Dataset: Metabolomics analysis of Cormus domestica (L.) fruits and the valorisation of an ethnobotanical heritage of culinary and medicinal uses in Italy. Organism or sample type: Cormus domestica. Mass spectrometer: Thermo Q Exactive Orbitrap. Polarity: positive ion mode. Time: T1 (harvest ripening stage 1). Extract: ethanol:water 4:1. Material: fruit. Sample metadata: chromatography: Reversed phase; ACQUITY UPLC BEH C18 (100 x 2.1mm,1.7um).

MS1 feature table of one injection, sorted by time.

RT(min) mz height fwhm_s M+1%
5.00 143.0337 1.6e6 8 -
5.00 210.1099 6.5e6 3 9
5.00 375.1987 1.1e6 3 -
5.00 593.2200 1.0e6 3 30
5.01 302.1961 2.3e6 4 16
5.01 209.0781 2.1e6 3 -
5.01 221.1144 1.1e6 3 -
5.01 279.1202 8.5e6 4 14
5.01 274.1647 3.2e6 5 15
5.01 187.0964 1.2e6 3 -
5.02 273.0868 1.9e6 3 16
5.02 115.0388 1.8e6 1 -
5.02 375.0497 1.6e6 4 17
5.02 203.0473 1.2e6 3 -
5.02 329.0531 1.1e6 3 -
5.02 245.0919 3.3e6 3 15
5.02 130.0649 1.8e6 3 -
5.02 257.1382 1.3e6 4 -
5.02 603.1695 1.2e6 2 28
5.02 207.1378 1.1e6 6 -
5.04 265.1045 2.5e6 12 16
5.04 111.1167 1.6e6 3 -
5.04 195.0653 1.0e6 4 -
5.05 313.1620 6.5e6 3 15
5.05 264.1440 3.8e6 10 10
5.05 371.1674 2.7e6 3 17
5.05 173.0780 1.2e6 127 -
5.06 563.2096 4.3e6 5 31
5.06 302.1596 1.1e6 3 -
5.06 274.2011 1.0e6 3 -
5.06 285.1307 6.0e6 3 13
5.06 307.1150 3.2e6 3 15
5.07 251.1252 6.5e6 3 14
5.07 211.1330 1.5e6 3 12
5.07 277.1045 1.2e6 3 -
5.08 213.0731 2.0e6 3 -
5.08 438.0851 2.0e6 3 25
5.08 115.0388 1.7e6 20 -
5.08 143.0337 1.5e6 5 -
5.08 435.1283 1.1e6 4 27
